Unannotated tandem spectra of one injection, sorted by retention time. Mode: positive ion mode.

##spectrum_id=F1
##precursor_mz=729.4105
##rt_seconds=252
m/z, I(rel)
133.0916, 0.044
233.0724, 0.044
251.0969, 0.206
253.1365, 0.044
269.1034, 0.237
270.1068, 0.090
287.1190, 0.255
288.1015, 0.043
305.1245, 0.288
306.1297, 0.063
499.2614, 1.000
500.2665, 0.307
501.2600, 0.052
517.2701, 0.071

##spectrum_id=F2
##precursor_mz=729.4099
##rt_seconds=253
m/z, I(rel)
133.0830, 0.093
239.1032, 0.054
251.0954, 0.188
253.1433, 0.114
269.1099, 0.138
287.1173, 0.270
288.1213, 0.093
305.0849, 0.070
305.1250, 0.224
331.0703, 0.057
499.2621, 1.000
500.2592, 0.205
501.2752, 0.063
725.3765, 0.057

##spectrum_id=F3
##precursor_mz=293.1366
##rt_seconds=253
m/z, I(rel)
92.0556, 0.082
126.0941, 0.077
144.0961, 0.067
151.0950, 0.087
199.1219, 0.069
211.1358, 0.069
215.1365, 0.064
218.9932, 0.069
233.1125, 0.146
263.0989, 0.079
271.1400, 0.102
274.1052, 0.077
291.1857, 0.144
293.1395, 1.000

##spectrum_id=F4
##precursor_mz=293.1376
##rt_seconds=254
m/z, I(rel)
81.0652, 0.056
82.0778, 0.096
94.0329, 0.120
115.0519, 0.060
131.0455, 0.075
161.1466, 0.090
167.1126, 0.068
185.1336, 0.058
191.1413, 0.066
222.1206, 0.075
233.1208, 0.179
282.1609, 0.060
291.2710, 0.066
293.1378, 1.000

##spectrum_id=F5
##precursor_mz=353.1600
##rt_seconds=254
m/z, I(rel)
93.0695, 0.097
123.0418, 0.082
201.1649, 0.068
203.0870, 0.075
229.1628, 0.073
233.1125, 0.073
235.1425, 0.071
251.0977, 0.068
251.9287, 0.071
269.1105, 0.106
288.1188, 0.077
305.1314, 0.086
349.0102, 0.108
353.1577, 1.000

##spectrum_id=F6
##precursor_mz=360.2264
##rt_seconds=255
m/z, I(rel)
121.0658, 1.000
133.1036, 0.225
147.0810, 0.859
159.0824, 0.166
162.1035, 0.116
171.0830, 0.237
173.0986, 0.465
207.1388, 0.218
267.1748, 0.592
268.1817, 0.119
295.2069, 0.288
305.1899, 0.112
323.2018, 0.191
341.2120, 0.323

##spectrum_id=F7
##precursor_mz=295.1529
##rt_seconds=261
m/z, I(rel)
83.0124, 0.111
95.0881, 0.103
96.0898, 0.082
117.0638, 0.074
124.1173, 0.074
130.0787, 0.074
132.0313, 0.087
152.0949, 0.089
175.1042, 0.108
233.1264, 0.100
235.1370, 0.126
260.0742, 0.074
289.1424, 0.084
295.1568, 1.000

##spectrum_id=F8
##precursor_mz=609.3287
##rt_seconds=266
m/z, I(rel)
89.0596, 0.163
139.1099, 0.090
189.0627, 0.086
199.1296, 0.126
271.1404, 0.099
280.1797, 0.086
317.1502, 0.286
331.1646, 0.476
332.1649, 0.093
484.2453, 1.000
485.2460, 0.326
607.3423, 0.132
607.4122, 0.086
609.3338, 0.938

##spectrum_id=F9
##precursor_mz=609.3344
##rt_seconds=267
m/z, I(rel)
89.0592, 0.165
133.0882, 0.082
198.1155, 0.110
206.0718, 0.074
317.1589, 0.120
331.1668, 0.361
371.2426, 0.094
466.2436, 0.094
484.2481, 0.882
485.2719, 0.122
486.2539, 0.223
531.3010, 0.090
606.3042, 0.106
609.3256, 1.000

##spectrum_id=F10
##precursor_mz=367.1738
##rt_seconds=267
m/z, I(rel)
95.0945, 0.115
123.0806, 0.112
124.0853, 0.086
132.0106, 0.172
147.1136, 0.080
165.1341, 0.118
197.9663, 0.099
247.1369, 0.131
250.1138, 0.105
285.1481, 0.083
307.1615, 0.192
329.2220, 0.109
365.1589, 0.179
367.1751, 1.000

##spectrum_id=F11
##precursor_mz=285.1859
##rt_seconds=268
m/z, I(rel)
107.0874, 0.207
121.0660, 1.000
122.0676, 0.165
133.1053, 0.185
135.0801, 0.084
135.1170, 0.095
147.0839, 0.130
147.1198, 0.353
151.1145, 0.459
186.1092, 0.079
187.1183, 0.104
267.1804, 0.292
273.9242, 0.093
285.1866, 0.933

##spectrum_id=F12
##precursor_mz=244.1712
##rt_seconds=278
m/z, I(rel)
109.0995, 0.077
113.9430, 0.067
134.0941, 0.050
159.0699, 0.177
160.0774, 0.065
172.0816, 0.065
173.0894, 0.050
178.1324, 0.075
201.0792, 0.069
207.1610, 0.062
220.8837, 0.048
244.1712, 1.000

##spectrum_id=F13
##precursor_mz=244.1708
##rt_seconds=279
m/z, I(rel)
124.0889, 0.051
143.0491, 0.033
159.0695, 0.347
160.0741, 0.047
172.0784, 0.110
174.0818, 0.037
176.9117, 0.051
180.9891, 0.039
189.1610, 0.045
190.1732, 0.053
196.9596, 0.051
199.0452, 0.031
225.1040, 0.036
244.1714, 1.000

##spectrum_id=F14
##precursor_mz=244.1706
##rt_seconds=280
m/z, I(rel)
115.0702, 0.056
141.0688, 0.039
145.0525, 0.036
159.0705, 0.205
160.0728, 0.030
172.0758, 0.065
182.1489, 0.047
197.0146, 0.035
224.1198, 0.035
242.1794, 0.056
244.1715, 1.000

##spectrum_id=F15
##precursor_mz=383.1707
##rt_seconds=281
m/z, I(rel)
87.0452, 0.079
93.0705, 0.044
121.1033, 0.075
147.0803, 0.040
161.1335, 0.103
261.1466, 0.054
262.1549, 0.038
263.1287, 0.065
321.1693, 0.367
323.1420, 0.057
349.2195, 0.065
367.2303, 0.059
381.1919, 1.000
383.1700, 0.862

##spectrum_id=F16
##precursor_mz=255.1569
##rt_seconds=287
m/z, I(rel)
131.0705, 0.400
164.9734, 0.422
177.1316, 1.000
185.9469, 0.511
191.1438, 0.556
192.1004, 0.822
195.0190, 0.445
197.0522, 0.445
214.2452, 0.489
219.1389, 0.356
222.1065, 0.667
235.2125, 0.422
240.1533, 0.578

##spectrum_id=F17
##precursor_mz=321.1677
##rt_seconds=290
m/z, I(rel)
89.0599, 0.095
127.1156, 0.069
139.0116, 0.063
139.1073, 0.036
165.1697, 0.073
169.1218, 0.048
171.1388, 1.000
261.1490, 0.194
290.0596, 0.067
319.2201, 0.034
319.2942, 0.036
321.1723, 0.151

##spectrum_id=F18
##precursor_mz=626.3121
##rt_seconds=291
m/z, I(rel)
245.9342, 0.051
289.9403, 0.040
331.9515, 0.057
353.9510, 0.031
413.9759, 0.047
414.9756, 0.037
415.9799, 0.033
476.9886, 0.058
478.9946, 0.049
541.0115, 0.101
595.3437, 0.060
622.0261, 0.109
623.0320, 1.000
624.0345, 0.288

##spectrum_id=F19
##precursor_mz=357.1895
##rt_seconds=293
m/z, I(rel)
90.9950, 0.059
121.1016, 0.067
160.0956, 0.053
175.1549, 0.053
177.0928, 0.057
181.0372, 0.051
185.0214, 0.057
187.0595, 0.155
237.1018, 0.051
299.1909, 0.086
340.1907, 0.051
355.1606, 0.047
355.2165, 0.157
357.1885, 1.000

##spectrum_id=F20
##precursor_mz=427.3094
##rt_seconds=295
m/z, I(rel)
171.1390, 1.000
172.1420, 0.052
409.2807, 0.170
410.2852, 0.047

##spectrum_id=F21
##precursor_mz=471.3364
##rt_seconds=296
m/z, I(rel)
89.0600, 0.020
133.0868, 0.026
147.1200, 0.025
171.1390, 1.000
172.1422, 0.136
409.1872, 0.026
453.3075, 0.179
454.3130, 0.044
455.3172, 0.021
469.2037, 0.091
471.3352, 0.045

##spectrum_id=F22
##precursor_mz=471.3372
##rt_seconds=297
m/z, I(rel)
89.0609, 0.037
133.0867, 0.032
171.1387, 1.000
172.1421, 0.105
453.3056, 0.130
454.3093, 0.033
469.2078, 0.040
471.3378, 0.027

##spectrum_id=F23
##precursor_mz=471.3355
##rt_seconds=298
m/z, I(rel)
89.0594, 0.025
133.0866, 0.029
171.1392, 1.000
172.1426, 0.150
177.1123, 0.033
453.3060, 0.148
454.3109, 0.041
469.1998, 0.028
471.3369, 0.042

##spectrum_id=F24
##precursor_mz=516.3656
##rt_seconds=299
m/z, I(rel)
89.0605, 0.048
133.0862, 0.056
171.1388, 1.000
172.1425, 0.118
177.1132, 0.023
497.3318, 0.217
498.3357, 0.037
514.3604, 0.262

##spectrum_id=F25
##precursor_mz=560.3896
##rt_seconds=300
m/z, I(rel)
89.0608, 0.053
133.0879, 0.056
171.1391, 1.000
172.1413, 0.113
177.1126, 0.036
221.1399, 0.021
541.3582, 0.176
542.3634, 0.043
558.3854, 0.405

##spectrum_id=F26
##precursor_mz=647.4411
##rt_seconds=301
m/z, I(rel)
89.0600, 0.055
133.0882, 0.060
171.1388, 1.000
172.1434, 0.100
507.2786, 0.024
629.4152, 0.113
630.4118, 0.040
647.4392, 0.137

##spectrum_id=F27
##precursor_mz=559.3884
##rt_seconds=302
m/z, I(rel)
89.0584, 0.038
133.0873, 0.085
171.1392, 1.000
172.1422, 0.106
177.1134, 0.034
541.3575, 0.164
542.3637, 0.059
543.3767, 0.034
559.3880, 0.124

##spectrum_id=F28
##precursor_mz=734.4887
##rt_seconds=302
m/z, I(rel)
87.0436, 0.030
89.0613, 0.046
131.0729, 0.030
133.0872, 0.073
169.1219, 0.022
171.1393, 1.000
172.1450, 0.097
177.1131, 0.033
215.1664, 0.035
343.2341, 0.024
595.3309, 0.029
717.4644, 0.066
718.4626, 0.044
734.4899, 0.812

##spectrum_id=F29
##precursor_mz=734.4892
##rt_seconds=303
m/z, I(rel)
89.0614, 0.065
127.1151, 0.024
133.0871, 0.077
171.1388, 0.971
172.1434, 0.077
173.1467, 0.026
177.1118, 0.056
717.4595, 0.095
718.4695, 0.048
734.4918, 1.000

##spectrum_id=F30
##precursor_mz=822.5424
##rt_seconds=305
m/z, I(rel)
87.0464, 0.075
89.0607, 0.186
133.0895, 0.132
171.1392, 1.000
172.1441, 0.127
177.1118, 0.166
279.8195, 0.030
339.1620, 0.033
525.2263, 0.032
588.8350, 0.028
699.1292, 0.028
805.4975, 0.071
819.5188, 0.034
822.5389, 0.765

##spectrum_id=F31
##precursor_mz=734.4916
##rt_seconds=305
m/z, I(rel)
89.0595, 0.099
133.0852, 0.080
171.1397, 1.000
172.1417, 0.091
175.0970, 0.028
177.1149, 0.028
191.0978, 0.033
215.1672, 0.045
347.2674, 0.028
691.3201, 0.034
717.4630, 0.065
718.4600, 0.046
731.4196, 0.033
734.4916, 0.468

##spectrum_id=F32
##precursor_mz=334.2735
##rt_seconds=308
m/z, I(rel)
85.1059, 0.108
107.0865, 0.120
113.0951, 0.057
123.0849, 0.084
171.1459, 0.072
189.1624, 0.087
207.7715, 0.105
211.2323, 0.090
227.0507, 0.069
237.1273, 0.084
255.1930, 0.243
258.9934, 0.132
318.1779, 0.117
334.2759, 1.000

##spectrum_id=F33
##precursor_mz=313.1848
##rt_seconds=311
m/z, I(rel)
91.0548, 0.146
97.1039, 0.122
105.0685, 0.151
118.0829, 0.086
137.0614, 0.115
159.0110, 0.149
165.1271, 0.086
173.0094, 0.086
203.1072, 0.084
208.0697, 0.082
254.2465, 0.091
311.1216, 0.094
311.2697, 0.096
313.1863, 1.000

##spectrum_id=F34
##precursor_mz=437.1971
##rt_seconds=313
m/z, I(rel)
122.0731, 0.116
170.9988, 0.108
259.1616, 0.094
266.2482, 0.096
297.2400, 0.170
339.1889, 0.113
357.1499, 0.127
370.0824, 0.096
405.1619, 0.122
409.1519, 0.125
423.1714, 0.108
428.1831, 0.125
435.1985, 0.150
437.1959, 1.000

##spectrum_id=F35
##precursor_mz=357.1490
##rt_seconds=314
m/z, I(rel)
91.0605, 0.115
116.0591, 0.066
145.0719, 0.101
147.1165, 0.060
154.9430, 0.082
159.1129, 0.071
206.1696, 0.079
229.1576, 0.093
281.1748, 0.058
287.8132, 0.063
315.1798, 0.112
333.1836, 0.077
354.0152, 0.110
357.1481, 1.000

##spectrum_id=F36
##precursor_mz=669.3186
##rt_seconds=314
m/z, I(rel)
163.1449, 0.056
164.9630, 0.060
269.1951, 0.054
343.1323, 0.054
357.1485, 1.000
358.1465, 0.191
359.1521, 0.082
369.1623, 0.068
478.7915, 0.065
563.1655, 0.054
571.3054, 0.068
571.3510, 0.112
609.5134, 0.087
652.2288, 0.060

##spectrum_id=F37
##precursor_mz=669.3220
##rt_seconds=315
m/z, I(rel)
131.0704, 0.099
309.1805, 0.079
321.1567, 0.079
339.2933, 0.152
340.2941, 0.103
343.1264, 0.090
357.1495, 1.000
358.1523, 0.226
359.1407, 0.176
474.4707, 0.081
489.3435, 0.160
490.3360, 0.081
571.3495, 0.145
572.3571, 0.077

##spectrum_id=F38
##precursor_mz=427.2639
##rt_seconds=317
m/z, I(rel)
109.1009, 0.040
135.1221, 0.046
139.0810, 0.062
155.0115, 0.106
254.2505, 0.150
268.9565, 0.054
281.1962, 0.049
285.2452, 1.000
286.2483, 0.177
365.2091, 0.122
408.2383, 0.100
409.2546, 0.088
425.2565, 0.071
427.2671, 0.093

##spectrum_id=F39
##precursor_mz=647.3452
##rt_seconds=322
m/z, I(rel)
113.1334, 0.139
129.0735, 0.135
137.1273, 0.122
146.0948, 0.125
271.1642, 0.145
317.0649, 0.152
323.2843, 0.125
335.1701, 1.000
353.1751, 0.611
511.2981, 0.166
570.8380, 0.139
644.0146, 0.209
645.0048, 0.155
645.4191, 0.740

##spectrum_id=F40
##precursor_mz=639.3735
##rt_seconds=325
m/z, I(rel)
167.0899, 0.195
199.1455, 0.176
295.1735, 0.262
313.1833, 0.589
314.1949, 0.169
325.2504, 0.189
327.1971, 0.404
329.1880, 0.162
331.1949, 0.831
345.2079, 1.000
519.2489, 0.361
560.2813, 0.192
579.2808, 0.427
581.2697, 0.205

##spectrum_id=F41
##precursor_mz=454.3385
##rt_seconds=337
m/z, I(rel)
89.0607, 0.036
199.1706, 1.000
200.1738, 0.139
311.2596, 0.079
312.2621, 0.028
437.3116, 0.167
438.3139, 0.023
454.3381, 0.087

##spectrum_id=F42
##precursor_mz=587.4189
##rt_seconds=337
m/z, I(rel)
89.0613, 0.058
133.0872, 0.041
199.1704, 1.000
200.1743, 0.170
569.3907, 0.160
570.3889, 0.040
584.2816, 0.044
587.4201, 0.101

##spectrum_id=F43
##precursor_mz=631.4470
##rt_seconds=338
m/z, I(rel)
89.0603, 0.055
133.0865, 0.040
177.1133, 0.032
199.1703, 1.000
200.1738, 0.163
613.4173, 0.119
614.4207, 0.032
631.4442, 0.121

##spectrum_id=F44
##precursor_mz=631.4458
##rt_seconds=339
m/z, I(rel)
89.0601, 0.045
133.0871, 0.052
199.1705, 1.000
200.1737, 0.113
613.4140, 0.107
614.4197, 0.039
631.4458, 0.120

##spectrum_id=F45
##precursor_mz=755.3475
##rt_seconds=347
m/z, I(rel)
145.1027, 0.059
185.1343, 0.073
333.2199, 0.069
373.2415, 0.083
453.2620, 0.102
573.3008, 0.113
575.2928, 0.073
633.3193, 0.175
636.3055, 0.070
693.3527, 0.130
694.3314, 0.063
695.3304, 0.339
753.3636, 0.624
755.3503, 1.000

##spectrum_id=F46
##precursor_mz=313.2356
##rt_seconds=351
m/z, I(rel)
91.0558, 0.015
119.0701, 0.015
121.1049, 0.024
125.0959, 0.017
141.1244, 0.028
163.1022, 0.021
231.1702, 0.012
235.1149, 0.015
244.0509, 0.029
268.0999, 0.017
279.2283, 0.039
280.1646, 0.018
297.2386, 0.013
313.2354, 1.000

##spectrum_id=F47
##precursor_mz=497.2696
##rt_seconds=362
m/z, I(rel)
97.0696, 0.131
133.0842, 0.093
142.0810, 0.090
177.1130, 0.106
205.0267, 0.095
227.2033, 0.246
239.1461, 0.101
377.2326, 0.133
437.2509, 0.153
464.3207, 0.121
465.3422, 0.116
495.2571, 0.173
495.3374, 0.121
497.2728, 1.000

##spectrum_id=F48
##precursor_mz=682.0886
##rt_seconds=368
m/z, I(rel)
89.0611, 0.626
121.0659, 0.250
133.0862, 0.831
144.0780, 0.268
166.0923, 0.247
177.1144, 0.528
221.1388, 0.215
247.2087, 0.269
291.2292, 0.226
495.2525, 0.225
679.4350, 0.230
680.0979, 0.628
680.4278, 0.658
682.0851, 1.000

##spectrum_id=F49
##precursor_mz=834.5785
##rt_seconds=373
m/z, I(rel)
89.0605, 0.115
133.0869, 0.138
177.1129, 0.055
227.2018, 1.000
228.2051, 0.119
817.5563, 0.033
832.5468, 0.032
833.0452, 0.025
834.5793, 0.429

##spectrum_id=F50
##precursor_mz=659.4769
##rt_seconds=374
m/z, I(rel)
89.0600, 0.088
133.0869, 0.111
177.1132, 0.051
221.1399, 0.023
227.2018, 1.000
228.2053, 0.123
641.4476, 0.079
642.4487, 0.026
659.4765, 0.136

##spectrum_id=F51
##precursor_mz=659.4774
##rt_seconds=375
m/z, I(rel)
89.0602, 0.072
133.0871, 0.091
177.1126, 0.037
227.2019, 1.000
228.2051, 0.151
641.4468, 0.103
642.4519, 0.035
659.4776, 0.170

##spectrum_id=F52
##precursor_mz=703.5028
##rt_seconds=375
m/z, I(rel)
89.0608, 0.074
133.0863, 0.083
177.1122, 0.044
221.1387, 0.026
227.2019, 1.000
228.2053, 0.146
507.2754, 0.023
685.4745, 0.071
686.4762, 0.025
703.5032, 0.171

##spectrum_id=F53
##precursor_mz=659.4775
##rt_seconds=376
m/z, I(rel)
89.0607, 0.061
133.0871, 0.070
177.1138, 0.024
227.2019, 1.000
228.2053, 0.129
641.4481, 0.087
642.4515, 0.027
659.4782, 0.140

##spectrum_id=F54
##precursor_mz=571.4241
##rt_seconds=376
m/z, I(rel)
89.0599, 0.047
133.0872, 0.046
177.1136, 0.027
227.2019, 1.000
228.2055, 0.153
553.3975, 0.137
554.3976, 0.054
571.4254, 0.083

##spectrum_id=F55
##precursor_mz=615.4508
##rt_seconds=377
m/z, I(rel)
89.0605, 0.060
133.0871, 0.061
177.1142, 0.027
227.2021, 1.000
228.2052, 0.163
597.4215, 0.114
598.4257, 0.041
615.4514, 0.123

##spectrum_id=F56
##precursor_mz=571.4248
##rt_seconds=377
m/z, I(rel)
89.0602, 0.046
133.0865, 0.042
177.1134, 0.026
227.2021, 1.000
228.2052, 0.147
553.3959, 0.126
554.3972, 0.045
571.4251, 0.087

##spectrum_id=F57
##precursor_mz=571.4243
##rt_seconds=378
m/z, I(rel)
89.0603, 0.040
133.0862, 0.047
177.1122, 0.026
227.2021, 1.000
228.2052, 0.146
553.3942, 0.138
554.3972, 0.046
571.4246, 0.083

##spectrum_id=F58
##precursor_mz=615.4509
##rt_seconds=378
m/z, I(rel)
89.0602, 0.050
133.0868, 0.066
177.1127, 0.025
227.2019, 1.000
228.2049, 0.161
597.4210, 0.103
598.4250, 0.032
615.4515, 0.118

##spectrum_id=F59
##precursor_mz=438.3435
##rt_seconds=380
m/z, I(rel)
227.2018, 1.000
228.2059, 0.136
229.2086, 0.029
421.3163, 0.124
438.3485, 0.027

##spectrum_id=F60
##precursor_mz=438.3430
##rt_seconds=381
m/z, I(rel)
227.2021, 1.000
228.2058, 0.118
229.2050, 0.021
421.3146, 0.144
422.3217, 0.029

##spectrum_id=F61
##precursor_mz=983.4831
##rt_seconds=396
m/z, I(rel)
621.3783, 0.071
623.3550, 0.143
683.3726, 0.070
741.4234, 0.073
861.4587, 0.072
862.4703, 0.070
863.4429, 0.091
921.4729, 0.083
923.4569, 0.146
924.4503, 0.093
979.5004, 0.089
981.5052, 0.598
981.6550, 0.110
983.4880, 1.000

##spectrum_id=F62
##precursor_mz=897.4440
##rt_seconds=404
m/z, I(rel)
145.1041, 0.049
195.1228, 0.047
395.2998, 0.062
655.3870, 0.056
717.3848, 0.093
777.3920, 0.108
836.4503, 0.054
837.4266, 0.200
838.4302, 0.053
893.5123, 0.074
895.4673, 0.399
895.5361, 0.067
895.6028, 0.134
897.4452, 1.000

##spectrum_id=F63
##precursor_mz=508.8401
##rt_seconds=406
m/z, I(rel)
89.0594, 0.055
117.0947, 0.029
133.0872, 0.094
177.1137, 0.039
211.2065, 0.038
213.0712, 0.032
227.2016, 0.085
255.2333, 1.000
256.2377, 0.196
315.2221, 0.040
331.2589, 0.031
506.3187, 0.035
507.2953, 0.159
508.8438, 0.055

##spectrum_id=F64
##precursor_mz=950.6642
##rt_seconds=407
m/z, I(rel)
89.0607, 0.104
113.0588, 0.026
133.0866, 0.115
177.1153, 0.056
255.2334, 1.000
256.2342, 0.204
299.2614, 0.025
397.2809, 0.024
891.5243, 0.026
933.6251, 0.041
947.5854, 0.034
947.6211, 0.030
948.5930, 0.025
950.6639, 0.428

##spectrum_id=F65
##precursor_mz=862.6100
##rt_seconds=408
m/z, I(rel)
89.0613, 0.054
133.0876, 0.100
177.1127, 0.031
255.2334, 1.000
256.2372, 0.139
257.2393, 0.021
845.5825, 0.036
862.6113, 0.346

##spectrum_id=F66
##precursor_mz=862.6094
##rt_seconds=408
m/z, I(rel)
89.0600, 0.069
133.0872, 0.102
177.1136, 0.032
255.2332, 1.000
256.2367, 0.154
845.5807, 0.047
862.6106, 0.422

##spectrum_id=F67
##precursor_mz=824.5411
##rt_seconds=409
m/z, I(rel)
89.0603, 0.017
255.2342, 0.035
256.2370, 0.030
257.2382, 0.014
595.3253, 0.023
820.5810, 0.026
824.5434, 1.000

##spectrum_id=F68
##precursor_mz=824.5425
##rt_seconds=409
m/z, I(rel)
255.2339, 0.054
256.2362, 0.027
257.2404, 0.013
595.3247, 0.022
820.5874, 0.024
821.5928, 0.017
824.5433, 1.000

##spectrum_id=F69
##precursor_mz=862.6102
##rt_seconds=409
m/z, I(rel)
89.0601, 0.039
133.0865, 0.062
177.1126, 0.020
255.2330, 1.000
256.2357, 0.191
257.2385, 0.023
845.5823, 0.029
862.6108, 0.398

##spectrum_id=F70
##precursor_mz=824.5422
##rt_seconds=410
m/z, I(rel)
255.2325, 0.031
256.2391, 0.026
595.3301, 0.018
820.5942, 0.024
824.5426, 1.000

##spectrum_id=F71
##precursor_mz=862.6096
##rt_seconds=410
m/z, I(rel)
89.0605, 0.097
133.0863, 0.081
255.2333, 1.000
256.2353, 0.162
845.5819, 0.022
862.6108, 0.441

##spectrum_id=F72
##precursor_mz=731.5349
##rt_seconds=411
m/z, I(rel)
89.0606, 0.042
133.0867, 0.065
177.1133, 0.030
255.2331, 1.000
256.2366, 0.177
713.5038, 0.106
714.5115, 0.041
731.5352, 0.280

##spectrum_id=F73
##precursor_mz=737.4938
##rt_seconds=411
m/z, I(rel)
735.4869, 1.000
737.4930, 0.109

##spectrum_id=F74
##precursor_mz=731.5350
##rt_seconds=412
m/z, I(rel)
89.0604, 0.065
133.0872, 0.066
177.1142, 0.025
255.2332, 1.000
256.2363, 0.173
507.2787, 0.023
713.5043, 0.093
714.5079, 0.026
731.5350, 0.260

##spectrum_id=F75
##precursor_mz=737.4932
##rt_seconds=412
m/z, I(rel)
735.4866, 1.000
737.4940, 0.105

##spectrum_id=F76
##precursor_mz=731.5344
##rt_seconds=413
m/z, I(rel)
89.0607, 0.057
133.0870, 0.068
255.2330, 1.000
256.2360, 0.170
713.5057, 0.068
731.5343, 0.168

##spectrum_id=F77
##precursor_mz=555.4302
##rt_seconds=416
m/z, I(rel)
89.0604, 0.031
133.0869, 0.034
255.2334, 1.000
256.2363, 0.178
537.3999, 0.165
538.4043, 0.053
555.4304, 0.077

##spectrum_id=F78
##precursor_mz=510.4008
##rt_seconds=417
m/z, I(rel)
255.2331, 1.000
256.2365, 0.201
493.3737, 0.111
494.3813, 0.036
510.4004, 0.080

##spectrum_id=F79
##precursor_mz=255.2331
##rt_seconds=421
m/z, I(rel)
81.0688, 0.030
85.1021, 0.018
87.0407, 0.031
95.0849, 0.029
101.0963, 0.024
112.1198, 0.018
114.0641, 0.016
186.2365, 0.023
212.2231, 0.032
239.1446, 0.019
255.2335, 1.000

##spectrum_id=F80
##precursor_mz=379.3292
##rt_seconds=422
m/z, I(rel)
89.0606, 0.037
132.1077, 0.038
183.0624, 0.040
185.1422, 0.037
227.1991, 0.089
245.1932, 0.038
255.1706, 0.035
255.1991, 0.070
255.2332, 1.000
256.2374, 0.142
289.6803, 0.038
361.3009, 0.037
362.2926, 0.063
377.3301, 0.041

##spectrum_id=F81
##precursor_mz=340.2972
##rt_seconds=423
m/z, I(rel)
76.0401, 0.761
86.0596, 0.674
186.9138, 0.674
255.2276, 0.435
322.2766, 0.478
338.2559, 0.435
338.3465, 1.000

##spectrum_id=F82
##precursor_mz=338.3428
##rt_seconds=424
m/z, I(rel)
81.0689, 0.970
83.0852, 0.667
95.0885, 0.757
161.1336, 1.000
171.1382, 0.636
215.8761, 0.727
221.1567, 0.757
230.2101, 0.727
245.1159, 0.757
265.2630, 0.970
269.2653, 0.788
303.1825, 0.576
313.2066, 0.848
322.3080, 0.848

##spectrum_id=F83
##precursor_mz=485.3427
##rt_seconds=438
m/z, I(rel)
87.0428, 0.139
113.0623, 0.073
117.0933, 0.090
164.1102, 0.090
209.1910, 0.076
238.0515, 0.071
244.1991, 0.098
266.2549, 0.090
367.2138, 0.082
426.4105, 0.087
465.1897, 0.084
467.9651, 0.090
472.3962, 0.076
485.3426, 1.000

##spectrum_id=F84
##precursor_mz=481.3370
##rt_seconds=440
m/z, I(rel)
81.0721, 0.073
85.0141, 0.057
89.0602, 0.238
95.0840, 0.054
133.0857, 0.200
134.0891, 0.052
177.1142, 0.094
199.1301, 0.056
269.2478, 0.130
283.1685, 0.064
283.2094, 0.060
283.2645, 1.000
284.2741, 0.115
479.3353, 0.466

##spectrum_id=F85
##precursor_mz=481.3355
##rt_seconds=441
m/z, I(rel)
83.0858, 0.030
87.0428, 0.077
89.0608, 0.170
131.0710, 0.042
133.0867, 0.246
155.1006, 0.062
177.1113, 0.079
199.1299, 0.032
221.1421, 0.039
239.2370, 0.049
283.2638, 1.000
284.2686, 0.269
465.3542, 0.030
479.3369, 0.315

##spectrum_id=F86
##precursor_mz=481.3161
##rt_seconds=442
m/z, I(rel)
89.0607, 0.188
90.0608, 0.027
102.0688, 0.054
131.0721, 0.026
133.0872, 0.187
177.1140, 0.065
196.9435, 0.023
221.1408, 0.070
239.2396, 0.030
265.1605, 0.034
283.2641, 1.000
284.2665, 0.158
353.2226, 0.023
479.3341, 0.219

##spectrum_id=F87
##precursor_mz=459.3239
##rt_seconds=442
m/z, I(rel)
87.0443, 0.042
89.0609, 0.206
131.0694, 0.053
133.0865, 0.165
155.1050, 0.040
177.1166, 0.076
221.1524, 0.047
239.2386, 0.085
283.2639, 1.000
284.2694, 0.206
322.3131, 0.040
341.3126, 0.040
397.2208, 0.041
457.3516, 0.464

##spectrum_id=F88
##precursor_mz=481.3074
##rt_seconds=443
m/z, I(rel)
87.0455, 0.023
89.0593, 0.160
133.0872, 0.237
134.0892, 0.023
155.0980, 0.053
177.1143, 0.162
221.1411, 0.033
239.2384, 0.043
283.2642, 0.776
284.2692, 0.227
287.7923, 0.025
479.3304, 0.067
479.3901, 0.028
481.3062, 1.000

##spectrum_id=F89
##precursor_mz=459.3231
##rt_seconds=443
m/z, I(rel)
87.0445, 0.039
89.0601, 0.207
95.0888, 0.033
97.1024, 0.038
124.0820, 0.042
133.0870, 0.232
177.1150, 0.086
210.1176, 0.059
221.1402, 0.065
239.2411, 0.064
283.2640, 1.000
284.2657, 0.294
285.2751, 0.047
457.3503, 0.299

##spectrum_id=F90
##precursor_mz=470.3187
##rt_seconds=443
m/z, I(rel)
81.0701, 0.042
89.0611, 0.052
111.1193, 0.052
133.0895, 0.052
144.0728, 0.045
171.0705, 0.046
177.1166, 0.079
188.0721, 0.085
188.1070, 0.105
221.1408, 0.043
239.2470, 0.056
283.2643, 1.000
284.2623, 0.193
470.3235, 0.142

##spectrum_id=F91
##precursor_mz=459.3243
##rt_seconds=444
m/z, I(rel)
85.1013, 0.050
89.0610, 0.272
125.0975, 0.049
133.0848, 0.266
176.0997, 0.047
177.1139, 0.072
178.0626, 0.043
178.9008, 0.043
239.2348, 0.069
283.2194, 0.046
283.2639, 1.000
284.2697, 0.443
443.3276, 0.063
457.3503, 0.306

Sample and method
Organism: Homo sapiens
Instrument: maXis impact HD
Study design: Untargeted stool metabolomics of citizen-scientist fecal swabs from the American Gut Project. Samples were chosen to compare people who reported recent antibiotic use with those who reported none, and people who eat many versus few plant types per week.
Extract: 90% ethanol-water
Method: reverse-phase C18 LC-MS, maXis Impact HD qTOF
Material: stool (fecal swab)
Dataset: American Gut Phase 1 - Metabolomics
Tags: human, stool, fecal, metabolome
